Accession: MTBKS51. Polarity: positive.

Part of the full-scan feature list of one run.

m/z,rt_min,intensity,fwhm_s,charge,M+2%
597.504,15.03,5.3e1,3,-,-
446.358,15.03,4.6e1,5,-,-
647.620,15.03,4.5e1,4,-,-
527.534,15.03,3.7e1,4,-,-
521.489,15.03,9.8e1,16,-,-
561.513,15.03,6.7e1,8,-,-
426.412,15.03,5.8e1,4,-,-
501.412,15.03,5.8e1,7,-,-
380.337,15.03,5.7e1,5,-,-
507.477,15.04,1.3e2,4,-,-
606.587,15.04,1.2e2,4,-,-
604.573,15.04,9.4e1,8,-,-
650.643,15.04,7.4e1,4,-,-
499.401,15.04,4.9e1,6,-,-
626.561,15.04,4.7e1,4,-,-
183.970,15.04,4.0e1,11,-,-
616.566,15.05,8.9e1,4,-,-
498.396,15.05,8.1e1,5,-,-
425.379,15.05,6.0e1,8,-,-
581.580,15.05,5.4e1,8,-,-
674.653,15.05,5.0e1,16,-,-
460.391,15.05,4.9e1,15,-,-
357.263,15.05,4.5e1,5,-,-
391.297,15.05,4.3e1,3,-,-
398.368,15.05,3.6e1,6,-,-
313.913,15.06,3.9e1,18,-,-
419.332,15.06,3.7e1,3,-,-
398.378,15.06,3.6e1,9,-,-
154.978,15.06,3.5e1,4,-,-
572.482,15.07,1.6e2,4,-,-
554.564,15.07,9.8e1,3,-,-
491.440,15.07,8.5e1,17,-,-
474.410,15.07,6.7e1,12,-,-
553.555,15.07,6.3e1,16,-,-
286.914,15.07,5.7e1,6,-,-
541.448,15.07,4.2e1,11,-,-
700.546,15.07,4.2e1,4,-,-
677.189,15.07,3.7e1,4,-,-
576.547,15.08,1.3e2,26,-,-
658.516,15.08,9.4e1,8,-,-
241.891,15.08,5.6e1,17,-,-
453.790,15.08,4.3e1,6,-,-
704.708,15.08,4.0e1,7,-,-
481.458,15.09,1.1e2,15,-,-
529.437,15.09,9.0e1,10,-,-
284.916,15.09,8.8e1,17,-,-
551.532,15.09,8.6e1,6,-,-
445.338,15.09,7.7e1,3,-,-
485.386,15.09,5.6e1,7,-,-
582.504,15.09,4.6e1,3,-,-
156.998,15.09,4.1e1,24,-,-
555.560,15.09,4.0e1,8,-,-
149.956,15.09,3.9e1,3,-,-
499.405,15.09,5.3e1,3,-,-
686.648,15.09,4.5e1,6,-,-
617.589,15.09,4.3e1,4,-,-
302.906,15.09,3.6e1,9,-,-
598.518,15.10,9.6e1,4,-,-
435.370,15.10,5.6e1,11,-,-
716.558,15.10,4.7e1,5,-,-
243.891,15.11,1.2e2,29,-,-
604.579,15.11,1.2e2,5,-,-
479.436,15.11,1.0e2,21,-,-
497.487,15.11,9.4e1,6,-,-
475.404,15.11,7.0e1,10,-,-
619.603,15.11,6.0e1,5,-,-
433.351,15.11,5.7e1,12,-,-
768.556,15.11,4.7e1,4,-,-
651.661,15.11,4.4e1,6,-,-
774.586,15.11,4.3e1,8,-,-
469.362,15.11,4.0e1,6,-,-
498.509,15.12,1.0e2,4,-,-
634.629,15.12,9.7e1,4,-,-
539.535,15.12,7.3e1,15,-,-
457.351,15.12,4.6e1,6,-,-
270.280,15.12,4.1e1,6,-,-
612.558,15.13,7.8e1,4,-,-
543.471,15.13,7.6e1,5,-,-
575.527,15.13,6.3e1,9,-,-
391.291,15.13,5.7e1,4,-,-
443.340,15.13,5.6e1,11,-,-
380.335,15.13,5.5e1,6,-,-
611.634,15.13,5.4e1,4,-,-
428.425,15.13,5.3e1,8,-,-
412.390,15.13,5.2e1,8,-,-
485.484,15.13,5.0e1,6,-,-
476.424,15.14,1.1e2,14,-,-
626.577,15.14,6.6e1,6,-,-
638.644,15.14,6.2e1,5,-,-
473.377,15.14,5.8e1,12,-,-
411.367,15.14,5.3e1,6,-,-
174.965,15.14,3.6e1,10,-,-
291.262,15.14,3.5e1,4,-,-
618.591,15.14,1.2e2,10,-,-
589.530,15.14,8.5e1,3,-,-
442.438,15.14,7.8e1,2,-,-
435.365,15.14,6.1e1,3,-,-
568.486,15.14,5.8e1,4,-,-
672.648,15.14,4.9e1,7,-,-
702.695,15.14,3.8e1,8,-,-
614.511,15.15,1.7e2,4,-,-
526.436,15.15,1.2e2,8,-,-
586.523,15.15,1.0e2,4,-,-
453.413,15.15,8.8e1,8,-,-
658.626,15.15,6.4e1,6,-,-
703.547,15.15,6.4e1,4,-,-
461.384,15.15,5.4e1,10,-,-
499.505,15.15,5.3e1,6,-,-
717.543,15.15,4.7e1,4,-,-
407.346,15.15,3.9e1,4,-,-
521.483,15.16,1.3e2,7,-,-
568.581,15.16,9.6e1,7,-,-
436.390,15.16,9.2e1,19,-,-
563.532,15.16,9.1e1,6,-,-
462.409,15.16,8.8e1,30,-,-
488.421,15.16,8.4e1,24,-,-
575.539,15.16,7.6e1,7,-,-
540.447,15.16,7.2e1,9,-,-
554.453,15.16,7.0e1,6,-,-
448.387,15.16,6.8e1,6,-,-
656.609,15.16,6.5e1,7,-,-
485.493,15.16,6.2e1,11,-,-
599.515,15.16,5.9e1,4,-,-
652.660,15.16,5.9e1,6,-,-
760.573,15.16,5.5e1,11,-,-
623.623,15.16,5.1e1,3,-,-
494.814,15.16,4.4e1,5,-,-
270.284,15.16,4.1e1,3,-,-
453.782,15.16,4.1e1,4,-,-
282.223,15.16,4.0e1,4,-,-
570.479,15.17,1.6e2,12,1,104
594.585,15.17,1.3e2,3,-,-
554.560,15.17,1.2e2,10,-,-
440.424,15.17,1.1e2,14,-,-
547.499,15.17,1.0e2,5,-,-
440.362,15.17,1.0e2,3,-,-
644.610,15.17,9.7e1,15,-,-
610.623,15.17,9.5e1,4,-,-
591.560,15.17,8.2e1,8,-,-
487.387,15.17,7.0e1,6,-,-
513.425,15.17,6.4e1,6,-,-
245.888,15.17,6.1e1,33,-,-
684.617,15.17,5.2e1,11,-,-
377.323,15.17,3.6e1,6,-,-
186.985,15.18,1.5e2,24,-,-
456.456,15.18,1.2e2,41,-,-
537.521,15.18,1.1e2,5,-,-
491.439,15.18,1.0e2,5,-,-
624.634,15.18,8.6e1,5,-,-
500.423,15.18,7.2e1,19,-,-
408.367,15.18,7.2e1,7,-,-
459.362,15.18,6.3e1,5,-,-
678.671,15.18,6.0e1,6,-,-
513.522,15.18,5.6e1,8,-,-
535.250,15.18,5.4e1,3,-,-
419.341,15.18,4.9e1,7,-,-
556.478,15.19,1.3e2,6,-,-
567.559,15.19,8.2e1,11,-,-
463.404,15.19,7.1e1,17,-,-
619.600,15.19,6.9e1,5,-,-
617.573,15.19,6.1e1,14,-,-
686.537,15.19,4.3e1,11,-,-
256.921,15.19,4.2e1,15,-,-
659.637,15.19,3.8e1,8,-,-
445.338,15.20,8.5e1,3,-,-
477.427,15.20,7.5e1,6,-,-
421.349,15.20,6.3e1,3,-,-
379.308,15.20,5.2e1,3,-,-
351.275,15.20,3.6e1,9,-,-
113.020,15.20,1.3e2,45,-,-
563.540,15.20,1.0e2,3,-,-
488.428,15.20,8.9e1,5,-,-
605.574,15.20,8.6e1,4,-,-
471.476,15.20,6.9e1,3,-,-
446.372,15.20,5.3e1,9,-,-
555.569,15.20,5.1e1,15,-,-
696.640,15.20,5.0e1,3,-,-
117.965,15.20,4.2e1,21,-,-
111.329,15.20,4.2e1,27,-,-
541.559,15.20,3.9e1,6,-,-
509.489,15.21,1.4e2,10,-,-
631.584,15.21,6.6e1,8,-,-
426.409,15.21,6.5e1,12,-,-
391.298,15.21,6.5e1,7,-,-
383.222,15.21,6.3e1,12,-,-
587.532,15.21,6.1e1,12,-,-
654.611,15.21,5.8e1,5,-,-
282.227,15.21,5.7e1,5,-,-
101.014,15.21,5.4e1,39,-,-
286.915,15.21,5.4e1,5,-,-
460.388,15.21,5.3e1,11,-,-
156.995,15.21,5.0e1,8,-,-
427.393,15.21,4.7e1,9,-,-
665.666,15.21,4.5e1,3,-,-
338.349,15.21,3.9e1,9,-,-
679.684,15.21,3.8e1,6,-,-
718.572,15.21,3.8e1,3,-,-
339.280,15.21,3.7e1,6,-,-
596.498,15.21,3.7e1,2,-,-
678.260,15.21,3.6e1,6,-,-
692.703,15.21,3.5e1,4,-,-
479.440,15.22,1.1e2,17,-,-
598.526,15.22,1.1e2,7,-,-
284.918,15.22,1.0e2,23,-,-
565.546,15.22,9.6e1,17,-,-
100.016,15.22,9.2e1,43,-,-
423.365,15.22,8.7e1,4,-,-
616.461,15.22,5.9e1,9,-,-
716.555,15.22,5.8e1,5,-,-
494.808,15.22,4.5e1,5,-,-
457.357,15.22,4.3e1,6,-,-
529.446,15.23,1.0e2,10,-,-
502.440,15.23,1.0e2,10,-,-
599.530,15.23,7.8e1,7,-,-
115.970,15.23,7.7e1,40,-,-
142.996,15.23,7.0e1,56,-,-
670.608,15.23,6.8e1,7,-,-
659.513,15.23,5.3e1,9,-,-
675.667,15.23,4.6e1,7,-,-
414.412,15.23,3.9e1,5,-,-
747.576,15.23,3.7e1,11,-,-
183.974,15.23,3.5e1,6,-,-
186.986,15.24,1.6e2,25,-,-
141.988,15.24,1.4e2,25,-,-
544.485,15.24,1.4e2,17,-,-
589.533,15.24,1.2e2,7,-,-
491.432,15.24,9.2e1,4,-,-
422.371,15.24,8.0e1,10,-,-
527.436,15.24,6.9e1,19,-,-
439.402,15.24,6.3e1,14,-,-
597.502,15.24,6.1e1,11,-,-
408.361,15.24,5.9e1,5,-,-
569.577,15.24,5.7e1,5,-,-
101.511,15.24,5.6e1,50,-,-
699.607,15.24,4.8e1,4,-,-
444.358,15.24,3.8e1,5,-,-
224.994,15.24,3.6e1,5,-,-
594.592,15.25,1.5e2,7,-,-
519.472,15.25,1.3e2,28,-,-
450.409,15.25,9.8e1,30,-,-
485.496,15.25,5.4e1,4,-,-
669.299,15.25,4.4e1,5,-,-
154.983,15.25,4.0e1,4,-,-
471.370,15.25,3.9e1,6,-,-
516.457,15.25,1.4e2,39,-,-
445.335,15.25,1.1e2,7,-,-
648.631,15.25,1.1e2,8,-,-
526.534,15.25,1.0e2,18,-,-
638.657,15.25,7.7e1,7,-,-
631.594,15.25,6.4e1,7,-,-
412.384,15.25,5.3e1,11,-,-
419.336,15.25,4.7e1,8,-,-
458.467,15.25,4.3e1,3,-,-
429.329,15.25,4.2e1,10,-,-
256.273,15.25,3.6e1,17,-,-
628.546,15.26,1.4e2,5,-,-
544.492,15.26,1.4e2,4,-,-
602.560,15.26,1.2e2,28,-,-
571.485,15.26,1.1e2,5,-,-
587.513,15.26,8.8e1,4,-,-
593.578,15.26,8.8e1,9,-,-
411.365,15.26,7.5e1,7,-,-
474.403,15.26,7.1e1,18,-,-
568.467,15.26,6.0e1,4,-,-
366.326,15.26,5.9e1,6,-,-
688.517,15.26,3.9e1,4,-,-
714.674,15.26,3.8e1,7,-,-
141.964,15.27,1.2e2,18,-,-
568.580,15.27,1.1e2,4,-,-
434.373,15.27,6.7e1,18,-,-
698.642,15.27,5.6e1,5,-,-
457.459,15.27,4.4e1,6,-,-
313.909,15.27,4.2e1,7,-,-
183.971,15.27,4.1e1,15,-,-
440.361,15.28,1.2e2,5,-,-
662.657,15.28,9.7e1,16,-,-
626.564,15.28,7.7e1,10,-,-
461.384,15.28,6.9e1,9,-,-
521.138,15.28,6.9e1,6,-,-
515.434,15.28,6.5e1,9,-,-
686.655,15.28,5.3e1,4,1,-
790.586,15.28,4.3e1,3,-,-
657.611,15.28,4.3e1,4,-,-
519.142,15.29,1.3e2,2,-,-
648.640,15.29,1.1e2,19,-,-
440.423,15.29,9.3e1,5,-,-
423.357,15.29,8.4e1,3,-,-
585.501,15.29,8.1e1,6,-,-
475.405,15.29,7.9e1,3,-,-
527.532,15.29,5.6e1,6,-,-
394.351,15.29,5.3e1,16,-,-
158.970,15.29,4.7e1,7,-,-
668.599,15.29,4.6e1,3,-,-
291.256,15.29,3.9e1,14,-,-
542.460,15.30,1.5e2,23,-,-
556.180,15.30,1.4e2,4,-,-
582.592,15.30,1.3e2,7,-,-
537.152,15.30,1.1e2,6,1,43
644.602,15.30,9.2e1,4,1,-
396.342,15.30,8.2e1,9,-,-
500.418,15.30,6.2e1,9,-,-
111.283,15.30,5.8e1,32,-,-
651.660,15.30,5.2e1,8,-,-
703.545,15.30,4.8e1,4,-,-
256.918,15.30,4.5e1,17,-,-
114.020,15.30,3.8e1,23,-,-
590.560,15.31,1.7e2,24,-,-
112.522,15.31,1.2e2,48,-,-
768.560,15.31,8.9e1,6,1,-
448.385,15.31,7.6e1,6,-,-
513.518,15.31,6.6e1,3,-,-
425.382,15.31,5.8e1,11,-,-
379.307,15.31,5.7e1,6,-,-
355.076,15.31,5.6e1,5,-,-
223.070,15.31,5.5e1,5,-,-
514.534,15.31,5.3e1,9,-,-
675.653,15.31,4.6e1,8,-,-
351.277,15.31,3.9e1,4,-,-
773.508,15.31,3.6e1,6,-,-
608.613,15.31,1.5e2,4,-,-
243.891,15.31,1.4e2,33,-,-
584.500,15.31,1.3e2,17,-,-
540.451,15.31,1.1e2,5,-,-
559.138,15.31,1.1e2,5,1,36
596.608,15.31,1.1e2,19,-,-
539.539,15.31,9.0e1,3,-,-
451.400,15.31,8.6e1,24,-,-
485.493,15.31,7.6e1,10,-,-
555.467,15.31,7.4e1,6,-,-
541.453,15.31,7.1e1,12,-,-
459.366,15.31,6.6e1,4,-,-
572.426,15.31,6.2e1,4,-,-
730.576,15.31,4.1e1,8,-,-
519.138,15.32,1.4e2,3,-,-
517.455,15.32,8.1e1,6,-,-
401.292,15.32,7.2e1,20,-,-
746.562,15.32,7.0e1,11,-,-
357.270,15.32,4.9e1,9,-,-
718.699,15.32,3.8e1,5,-,-
591.568,15.33,1.0e2,16,-,-
649.637,15.33,6.2e1,11,-,-
631.604,15.33,5.8e1,3,-,-
700.672,15.33,5.7e1,13,-,-
397.345,15.33,5.6e1,6,-,-
557.177,15.33,5.2e1,4,-,-
223.994,15.34,1.4e2,44,-,-
526.428,15.34,1.3e2,7,-,-
624.631,15.34,1.0e2,6,-,-
640.571,15.34,8.4e1,6,-,-
439.397,15.34,7.1e1,5,-,-
447.374,15.34,6.8e1,6,-,-
494.812,15.34,5.2e1,6,-,-
395.347,15.34,4.3e1,6,-,-
141.965,15.35,1.1e2,7,-,-
543.466,15.35,9.3e1,8,-,-
619.592,15.35,8.2e1,3,-,-
601.541,15.35,7.7e1,5,-,-
684.620,15.35,6.1e1,5,-,-
778.541,15.35,5.7e1,8,-,-
647.630,15.35,5.6e1,19,-,-
414.405,15.35,4.9e1,12,-,-
643.597,15.35,4.8e1,4,-,-
472.392,15.35,3.9e1,4,-,-
188.986,15.35,3.5e1,6,-,-
367.324,15.35,3.5e1,4,-,-
481.456,15.36,1.3e2,16,-,-
498.403,15.36,1.0e2,18,-,-
423.369,15.36,9.7e1,3,-,-
702.539,15.36,9.0e1,23,-,-
442.441,15.36,7.9e1,21,-,-
554.455,15.36,7.7e1,9,-,-
678.683,15.36,6.4e1,15,-,-
446.365,15.36,5.9e1,9,-,-
380.336,15.36,5.6e1,4,-,-
302.904,15.36,4.7e1,6,-,-
427.395,15.36,4.4e1,5,-,-
453.788,15.36,4.2e1,8,-,-
432.353,15.36,3.9e1,8,-,-
615.524,15.36,1.2e2,9,-,-
593.578,15.36,9.7e1,5,-,-
145.962,15.36,8.3e1,53,-,-
637.640,15.36,6.5e1,8,-,-
471.478,15.36,6.5e1,15,-,-
663.648,15.36,6.2e1,4,-,-
568.473,15.36,6.1e1,3,-,-
165.997,15.36,5.7e1,14,-,-
553.443,15.36,4.4e1,5,-,-
141.001,15.37,1.5e2,49,-,-
531.467,15.37,1.2e2,24,-,-
579.554,15.37,1.2e2,5,-,-
467.437,15.37,1.2e2,34,-,-
660.641,15.37,1.0e2,13,-,-
540.447,15.37,1.0e2,10,-,-
581.581,15.37,9.2e1,6,-,-
623.620,15.37,9.1e1,6,-,-
559.501,15.37,9.0e1,11,-,-
110.022,15.37,8.4e1,59,-,-
633.616,15.37,8.1e1,14,-,-
142.998,15.37,6.3e1,5,-,-
597.618,15.37,5.8e1,20,-,-
